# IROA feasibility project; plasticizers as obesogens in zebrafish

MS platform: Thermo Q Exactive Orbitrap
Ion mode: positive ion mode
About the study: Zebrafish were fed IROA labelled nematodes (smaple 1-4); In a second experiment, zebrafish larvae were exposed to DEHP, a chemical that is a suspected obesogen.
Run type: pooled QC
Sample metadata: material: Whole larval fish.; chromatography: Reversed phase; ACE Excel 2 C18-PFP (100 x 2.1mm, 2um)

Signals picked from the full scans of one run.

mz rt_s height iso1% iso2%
81.014 37 3.6e5 - -
139.527 37 2.9e5 - -
169.976 37 2.4e5 - -
219.984 37 2.1e5 - -
74.032 37 2.0e5 - -
177.957 37 2.0e5 - -
114.003 37 1.9e5 - -
100.529 37 1.6e5 - -
124.500 37 1.6e5 - -
88.953 37 1.5e5 - -
239.966 37 9.6e5 - -
174.024 37 5.4e5 - -
106.004 37 2.6e5 - -
97.991 37 2.2e5 - -
94.521 37 1.8e5 - -
154.497 37 1.7e5 - -
123.014 37 1.4e5 - -
243.000 37 3.4e5 - -
241.963 37 1.8e5 - -
147.516 37 1.8e5 - -
136.509 37 1.5e5 - -
216.950 37 1.0e6 16 15
116.070 37 1.0e6 7 -
214.917 37 8.4e5 - -
257.976 37 6.0e5 14 17
232.928 37 4.9e5 - -
255.943 37 3.7e5 - -
234.961 37 3.6e5 19 19
115.086 37 3.1e5 - -
334.915 38 4.2e5 17 15
266.927 38 3.4e5 13 -
282.905 38 3.3e5 - -
402.901 38 2.9e5 15 15
284.938 38 2.7e5 - -
350.891 38 2.7e5 - -
268.960 38 2.0e5 25 -
418.879 38 1.8e5 - -
318.936 38 1.7e5 25 33
170.957 38 5.7e5 - -
156.042 38 5.5e5 5 8
154.980 38 2.6e5 14 -
177.996 38 2.5e5 14 -
193.974 38 2.3e5 - -
136.969 38 2.2e5 - -
470.888 38 1.7e5 - -
538.877 38 1.4e5 - -
356.908 38 1.1e6 8 4
424.895 38 9.4e5 7 5
340.930 38 9.1e5 16 14
408.919 38 8.1e5 18 15
492.884 38 4.7e5 10 -
476.905 38 3.8e5 18 17
560.869 38 3.3e5 13 -
680.865 38 1.7e5 - -
236.907 38 1.3e5 - -
304.896 38 3.6e5 - -
544.894 38 2.9e5 24 18
628.860 38 2.9e5 - -
696.846 38 2.8e5 12 -
156.948 38 2.4e5 - -
169.094 38 2.3e5 - -
440.870 38 1.9e5 - -
372.883 38 1.7e5 - -
134.966 38 1.4e5 - -
164.920 38 6.0e5 - -
300.896 38 2.3e5 - -
612.882 38 2.2e5 25 -
764.826 38 1.7e5 - -
838.833 39 6.9e5 18 3
118.972 39 1.6e5 - -
832.815 39 1.4e5 - -
634.875 39 1.3e6 12 4
770.851 39 9.4e5 14 2
650.847 39 5.5e5 - -
718.839 39 5.0e5 19 12
786.828 39 4.0e5 - -
906.825 39 3.8e5 - -
854.808 39 2.7e5 18 -
676.856 39 2.2e5 - -
974.816 39 1.8e5 - -
608.872 39 1.7e5 - -
668.869 39 1.6e5 - -
744.843 39 1.6e5 - -
642.864 39 1.5e5 - -
514.875 39 1.0e6 9 9
582.860 39 7.5e5 10 11
394.873 39 6.1e5 - -
83.022 39 5.8e5 - -
462.860 39 4.7e5 - -
530.846 39 2.2e5 - -
710.852 39 1.5e5 - -
190.911 39 8.7e5 - -
326.885 39 5.1e5 - -
760.821 39 3.9e5 - -
828.808 39 2.7e5 - -
896.791 39 1.8e5 - -
598.837 39 1.6e5 - -
488.871 40 1.3e6 - -
436.859 40 1.0e6 - -
556.857 40 8.3e5 - -
